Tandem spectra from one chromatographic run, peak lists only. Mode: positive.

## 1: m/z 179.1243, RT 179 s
179.124 (100) 119.043 (59) 91.055 (33) 98.976 (33) 156.980 (27) 116.986 (24) 118.860 (22) 158.010 (19) 160.011 (19) 120.049 (17) 149.029 (17) 154.024 (17) 164.984 (17) 139.965 (15) 174.001 (15) 177.009 (13) 101.970 (12)

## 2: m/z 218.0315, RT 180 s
98.975 (100) 158.997 (53) 177.004 (48) 195.013 (39) 156.979 (37) 174.991 (32) 98.959 (20) 140.961 (17) 166.057 (15) 175.978 (15) 132.959 (15) 139.994 (14) 149.985 (14) 193.946 (12) 194.793 (11) 131.975 (10) 135.998 (10) 142.957 (10) 161.962 (10) 192.996 (10) 158.010 (9) 218.028 (9) 116.982 (8) 194.826 (7) 119.130 (7) 170.981 (5)

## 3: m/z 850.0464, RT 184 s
808.007 (100) 850.049 (33) 809.002 (24) 675.969 (11) 155.976 (10) 451.949 (9) 591.115 (9) 557.997 (8) 243.927 (8) 594.072 (8) 659.780 (8) 276.974 (8) 396.015 (8) 221.946 (7) 341.942 (7) 645.366 (7) 666.186 (7) 655.992 (7) 166.950 (7) 181.087 (7) 524.934 (7) 598.903 (6) 807.874 (6) 299.927 (6) 321.931 (6) 460.977 (6) 618.223 (6) 700.019 (6) 339.898 (6) 556.899 (6) 566.492 (6) 581.972 (6) 604.884 (6) 694.010 (6) 757.789 (6) 212.906 (5)

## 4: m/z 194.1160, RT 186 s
194.114 (100) 135.043 (50) 153.982 (16) 131.927 (11) 158.023 (10) 171.993 (9) 175.014 (8) 143.957 (7) 99.987 (6) 183.011 (6) 150.973 (5) 151.933 (5) 161.030 (5) 128.985 (5) 131.025 (5) 98.977 (4) 130.962 (4)

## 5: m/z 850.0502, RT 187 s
807.995 (100) 808.975 (30) 850.045 (23) 807.927 (13) 675.983 (11) 178.076 (10) 328.963 (10) 451.952 (9) 227.935 (8) 505.239 (7) 266.928 (7) 360.917 (7) 469.130 (7) 536.592 (7) 340.006 (6) 727.352 (6) 380.417 (6) 753.907 (6) 675.544 (6) 401.476 (5) 200.970 (5) 467.014 (5) 254.970 (5) 695.895 (4) 712.889 (4) 392.031 (4) 495.956 (4) 728.601 (4) 460.822 (4) 469.864 (4) 441.993 (3) 585.257 (3) 637.896 (3) 347.987 (3) 635.957 (3) 750.799 (3)

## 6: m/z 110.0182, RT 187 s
87.004 (100) 96.005 (72) 97.009 (42) 99.007 (42) 76.998 (33) 77.998 (29) 106.013 (24) 99.926 (23)

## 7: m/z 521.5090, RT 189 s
498.493 (100) 480.488 (24) 500.038 (23) 519.015 (20) 433.337 (20) 507.490 (18) 453.106 (18) 214.021 (15) 354.960 (15) 498.992 (15) 401.988 (15) 507.984 (14) 404.483 (13) 516.517 (13) 227.130 (12) 377.266 (12) 416.395 (12) 471.111 (12) 294.940 (12) 489.467 (12) 499.235 (11) 503.282 (11) 510.000 (11) 339.943 (11) 84.043 (10) 342.914 (10) 234.965 (9) 248.960 (9) 347.986 (9) 519.223 (9) 339.144 (9) 213.932 (8) 484.282 (8) 167.089 (8) 344.188 (8) 361.792 (8)

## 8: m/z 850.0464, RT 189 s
808.002 (100) 850.052 (44) 808.987 (21) 283.787 (15) 675.980 (13) 431.942 (11) 693.973 (8) 810.008 (7) 537.037 (7) 538.662 (7) 768.736 (7) 130.053 (6) 359.961 (6) 783.594 (6) 553.006 (6) 326.022 (5) 566.413 (5) 814.046 (5) 235.977 (5) 503.951 (5) 646.785 (5) 804.901 (5) 293.985 (5) 523.941 (5) 184.942 (5) 198.985 (5) 698.489 (5) 432.956 (4) 554.888 (4) 634.982 (4) 724.504 (4) 335.981 (4) 627.962 (4) 655.044 (4) 656.003 (4) 225.927 (4)

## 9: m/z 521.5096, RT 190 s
498.492 (100) 507.490 (24) 133.053 (12) 498.436 (11) 451.487 (10) 188.981 (9) 458.907 (9) 498.983 (9) 510.000 (9) 229.919 (8) 456.242 (8) 387.926 (8) 411.931 (8) 422.019 (8) 483.844 (8) 441.992 (7) 500.490 (7) 297.209 (7) 344.951 (7) 394.129 (7) 450.165 (7) 489.491 (7) 508.009 (7) 248.913 (7) 248.033 (6) 280.009 (6) 408.723 (6) 433.981 (6) 455.324 (6) 464.518 (6) 514.506 (6) 265.929 (6) 263.962 (5) 495.186 (5) 433.954 (5) 356.859 (4)

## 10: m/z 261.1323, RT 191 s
261.133 (100) 158.994 (71) 177.004 (49) 140.004 (21) 98.972 (21) 201.023 (18) 219.022 (15) 195.011 (14) 132.096 (13) 237.031 (13) 120.078 (12) 97.063 (11) 158.014 (11) 147.064 (11) 248.970 (10) 175.976 (10) 215.023 (10) 254.998 (10) 84.042 (9) 258.943 (8) 140.965 (5)

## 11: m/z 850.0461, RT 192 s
807.997 (100) 809.006 (53) 850.054 (36) 674.883 (11) 299.921 (10) 563.959 (9) 415.437 (8) 635.980 (8) 810.013 (8) 210.921 (8) 249.908 (8) 342.920 (8) 145.050 (8) 543.947 (8) 327.977 (7) 245.933 (7) 544.961 (7) 639.846 (7) 675.974 (7) 227.925 (6) 243.950 (6) 672.776 (6) 360.955 (6) 471.966 (6) 652.862 (6) 692.187 (6) 539.173 (6) 619.930 (6) 733.719 (6) 254.979 (5) 218.981 (5) 362.964 (5) 699.841 (5) 830.138 (5) 449.963 (5) 515.010 (5)

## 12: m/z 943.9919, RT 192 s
943.989 (100) 940.995 (34) 455.974 (13) 677.968 (12) 765.271 (11) 401.167 (11) 799.744 (11) 942.115 (11) 422.062 (10) 140.059 (9) 415.669 (9) 461.804 (9) 581.806 (9) 582.282 (9) 323.963 (9) 618.793 (9) 732.412 (9) 648.792 (8) 904.832 (8) 432.972 (8) 704.272 (8) 940.807 (8) 754.193 (7) 784.581 (7) 905.173 (7) 637.010 (6) 522.983 (6) 752.925 (6) 823.704 (6) 831.731 (6) 657.181 (5) 266.859 (4) 354.968 (4) 789.973 (4) 674.795 (4) 902.004 (4)

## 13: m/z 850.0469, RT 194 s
808.000 (100) 850.041 (42) 675.982 (23) 808.999 (17) 317.939 (11) 451.952 (9) 340.924 (9) 694.020 (8) 701.442 (8) 319.935 (7) 431.939 (7) 247.930 (6) 439.398 (6) 352.911 (6) 536.411 (6) 227.925 (6) 804.425 (6) 471.961 (5) 544.770 (5) 588.916 (5) 617.760 (5) 650.043 (5) 675.931 (5) 715.512 (5) 719.967 (5) 574.394 (5) 684.581 (5) 299.928 (5) 512.957 (5) 338.878 (4) 388.925 (4) 503.984 (4) 518.774 (4) 523.948 (4) 631.985 (4) 355.080 (4)

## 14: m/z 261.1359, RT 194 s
261.133 (100) 98.974 (43) 195.019 (35) 177.006 (27) 158.998 (19) 181.975 (17) 86.093 (14) 206.194 (14) 132.106 (13) 249.028 (12) 111.078 (11) 132.959 (11) 201.171 (11) 158.008 (10) 193.026 (10) 239.937 (9) 218.944 (7) 237.027 (7) 95.086 (5) 116.981 (5)

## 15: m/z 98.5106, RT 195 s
87.001 (100) 90.986 (46) 77.995 (44) 86.006 (34)

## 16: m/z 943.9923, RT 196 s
943.984 (100) 940.983 (21) 140.068 (17) 941.244 (12) 941.452 (12) 507.559 (11) 585.258 (11) 879.705 (11) 815.335 (10) 587.463 (10) 773.517 (9) 393.468 (9) 411.110 (8) 163.055 (8) 370.966 (8) 580.855 (8) 784.808 (8) 815.069 (8) 900.785 (7) 434.033 (7) 736.235 (7) 458.744 (6) 903.027 (6) 674.847 (6) 880.769 (6) 237.104 (6) 691.237 (6) 726.832 (6) 500.874 (5) 799.710 (5) 940.037 (5) 941.931 (5) 451.489 (5) 602.329 (5) 820.368 (5) 832.777 (5)

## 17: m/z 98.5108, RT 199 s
87.003 (100) 89.962 (16) 86.005 (12) 92.952 (11) 96.007 (6)

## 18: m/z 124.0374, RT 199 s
124.039 (100) 113.963 (15) 84.961 (5) 116.958 (4) 80.049 (3) 112.926 (2)

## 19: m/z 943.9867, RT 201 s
943.991 (100) 902.003 (22) 940.982 (19) 424.477 (18) 164.056 (16) 922.163 (16) 940.770 (16) 606.534 (14) 703.239 (14) 862.198 (14) 155.078 (12) 765.435 (12) 775.242 (12) 683.027 (11) 814.312 (11) 490.730 (11) 712.943 (11) 870.224 (11) 657.961 (10) 696.987 (10) 756.366 (10) 132.985 (9) 520.457 (9) 603.711 (9) 649.863 (9) 753.247 (9) 583.919 (8) 689.777 (8) 291.005 (8) 540.748 (8) 545.953 (8) 928.195 (8) 198.860 (8) 728.952 (8) 854.701 (8) 941.037 (8)

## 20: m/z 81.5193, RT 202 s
79.016 (100)

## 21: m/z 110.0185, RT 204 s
87.004 (100) 77.997 (52) 99.013 (40) 99.952 (27) 97.032 (26) 98.012 (17) 82.995 (15) 98.896 (9)

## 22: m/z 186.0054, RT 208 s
163.016 (100) 145.005 (45) 98.973 (43) 140.000 (33) 84.958 (30) 116.986 (27) 144.982 (26) 144.024 (22) 181.030 (21) 162.991 (20) 144.951 (19) 153.014 (11) 158.013 (11) 143.105 (11) 180.995 (10) 99.980 (10) 93.049 (10) 123.128 (10) 166.935 (10) 97.097 (9) 176.075 (9) 141.012 (8) 143.997 (8) 140.923 (8) 149.094 (8) 162.004 (8) 140.965 (8) 113.961 (7) 124.974 (7) 160.983 (7) 143.957 (6) 157.993 (6) 125.985 (6) 167.071 (4)

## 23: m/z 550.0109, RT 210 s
526.987 (100) 527.494 (63) 528.515 (25) 133.967 (19) 115.956 (19) 504.317 (19) 532.000 (18) 97.066 (15) 495.695 (15) 367.442 (15) 197.126 (15) 472.497 (15) 540.467 (15) 451.937 (14) 393.035 (14) 487.174 (14) 134.968 (13) 432.917 (13) 259.932 (12) 123.983 (12) 348.369 (12) 442.502 (12) 484.054 (12) 509.262 (12) 136.063 (11) 229.920 (11) 161.004 (11) 538.482 (11) 539.505 (11) 110.949 (11) 355.064 (11) 153.004 (10) 531.483 (10) 535.180 (10) 236.963 (10) 321.921 (10)

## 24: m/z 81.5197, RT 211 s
79.016 (100) 76.515 (16)

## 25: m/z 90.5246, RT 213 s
87.003 (100) 77.997 (19) 79.017 (5) 82.998 (4)

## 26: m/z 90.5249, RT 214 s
87.005 (100) 88.020 (21) 88.003 (17) 86.967 (9) 77.997 (8)

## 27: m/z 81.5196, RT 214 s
79.016 (100) 76.514 (13)

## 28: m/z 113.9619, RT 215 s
113.963 (100) 90.945 (39) 90.035 (12) 103.038 (11) 93.954 (10) 100.939 (8) 89.009 (5)

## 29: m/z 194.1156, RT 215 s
194.114 (100) 135.041 (42) 171.990 (21) 98.975 (15) 153.979 (12) 173.037 (12) 181.049 (11) 141.963 (10) 136.955 (9) 182.029 (9) 89.057 (8) 159.016 (8) 165.089 (8) 166.983 (8) 131.001 (7) 136.046 (7) 167.953 (6) 129.958 (6) 146.973 (6) 164.983 (6) 170.980 (6) 168.950 (5) 154.012 (5)

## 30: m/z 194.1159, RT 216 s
194.114 (100) 135.041 (16) 173.059 (10) 109.922 (9) 130.959 (9) 131.072 (8) 174.962 (8) 170.940 (8) 161.056 (8) 152.930 (7) 136.046 (7) 169.997 (6) 176.017 (6) 155.154 (6) 170.805 (6) 171.989 (6) 153.977 (5) 177.009 (5)

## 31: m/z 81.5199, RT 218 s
79.017 (100) 79.521 (10) 76.514 (8)

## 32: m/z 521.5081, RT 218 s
498.492 (100) 507.498 (76) 499.001 (19) 508.003 (18) 489.484 (16) 341.947 (10) 318.138 (10) 510.504 (10) 516.493 (9) 501.462 (8) 503.188 (8) 148.059 (8) 232.891 (8) 440.949 (8) 486.917 (8) 242.985 (8) 498.428 (8) 451.989 (7) 404.105 (7) 432.905 (7) 433.008 (7) 460.497 (7) 480.781 (7) 477.034 (6) 518.897 (6) 177.029 (6) 400.651 (6) 403.782 (6) 403.891 (6) 431.409 (6) 248.094 (5) 253.042 (5) 320.825 (5) 511.021 (5) 394.204 (5) 404.898 (5)

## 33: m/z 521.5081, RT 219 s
498.493 (100) 507.492 (55) 510.005 (20) 516.504 (11) 472.979 (9) 453.963 (9) 172.003 (8) 205.006 (8) 300.089 (8) 268.062 (8) 430.353 (8) 461.046 (8) 499.005 (8) 395.485 (8) 228.918 (8) 432.041 (7) 504.187 (7) 176.967 (7) 203.934 (7) 265.020 (7) 353.063 (7) 370.941 (7) 480.498 (7) 508.489 (7) 508.995 (7) 518.996 (7) 369.058 (7) 417.463 (7) 520.001 (7) 232.034 (6) 313.984 (6) 318.153 (6) 465.013 (6) 125.938 (6) 374.116 (6) 394.922 (6)

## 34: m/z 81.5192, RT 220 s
79.017 (100) 76.510 (39) 81.521 (20)

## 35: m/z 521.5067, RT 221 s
498.489 (100) 507.503 (48) 498.998 (32) 498.445 (18) 503.331 (14) 185.949 (13) 419.139 (13) 514.570 (13) 212.864 (12) 431.949 (12) 138.125 (11) 156.074 (11) 314.949 (11) 338.987 (11) 483.586 (11) 333.267 (11) 479.968 (11) 498.962 (11) 260.894 (10) 437.968 (10) 460.849 (10) 498.917 (10) 395.477 (9) 460.485 (9) 509.666 (9) 95.014 (9) 414.252 (9) 473.876 (9) 392.996 (8) 340.900 (8) 471.403 (8) 491.597 (8) 514.371 (8) 339.880 (8) 518.987 (8) 433.940 (7)

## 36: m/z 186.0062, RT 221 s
163.015 (100) 98.975 (41) 117.975 (19) 181.028 (17) 144.998 (17) 84.957 (16) 151.020 (16) 155.982 (14) 174.067 (14) 140.003 (13) 116.986 (13) 139.017 (12) 146.017 (12) 169.111 (12) 178.057 (12) 163.095 (12) 168.118 (12) 131.974 (11) 154.052 (11) 121.007 (10) 102.011 (9) 180.999 (9) 158.009 (9) 116.968 (8) 159.016 (8) 122.990 (8) 169.086 (8) 176.024 (8) 166.929 (6) 175.988 (6) 81.068 (5)

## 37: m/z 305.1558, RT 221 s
305.159 (100) 229.036 (17) 283.009 (13) 220.033 (13) 229.064 (11) 268.981 (11) 264.007 (10) 303.200 (10) 204.987 (8) 284.080 (7) 156.075 (6) 189.056 (5)

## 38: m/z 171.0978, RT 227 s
171.097 (100) 130.009 (39) 148.988 (30) 129.980 (25) 125.093 (23) 153.097 (19) 165.007 (19) 127.977 (18) 102.945 (17) 86.017 (15) 144.042 (15) 132.957 (14) 142.036 (14) 153.119 (12) 131.930 (11)

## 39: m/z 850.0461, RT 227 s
807.999 (100) 850.045 (46) 809.004 (13) 675.968 (11) 563.970 (9) 200.055 (8) 236.957 (7) 182.043 (6) 449.958 (6) 693.975 (6) 418.001 (6) 677.406 (6) 764.318 (5) 773.682 (5) 226.118 (5) 570.636 (5) 742.461 (5) 290.875 (5) 469.967 (5) 544.565 (5) 808.682 (5) 228.913 (5) 523.889 (5) 775.850 (4) 233.898 (4) 511.884 (4) 525.071 (4) 789.977 (4) 226.908 (4) 305.994 (4) 695.981 (4) 728.092 (4) 338.926 (4) 372.827 (4) 431.896 (4) 501.001 (4)

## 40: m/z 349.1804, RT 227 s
349.182 (100) 178.136 (10) 150.995 (10) 222.931 (10) 228.986 (9) 248.048 (9) 129.100 (9) 272.991 (9) 347.265 (9) 239.060 (8) 259.028 (8) 104.103 (7) 137.033 (7) 260.932 (7) 173.011 (7) 190.883 (7) 286.853 (7) 106.058 (7) 134.904 (7) 138.964 (6) 226.966 (6) 276.044 (6) 287.032 (6) 138.055 (6) 160.035 (6) 223.016 (6) 301.027 (6) 103.047 (4) 141.064 (4) 233.019 (4)

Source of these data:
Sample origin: Mus musculus
Acquired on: maXis
Sample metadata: health: autism spectrum disorder model
Title: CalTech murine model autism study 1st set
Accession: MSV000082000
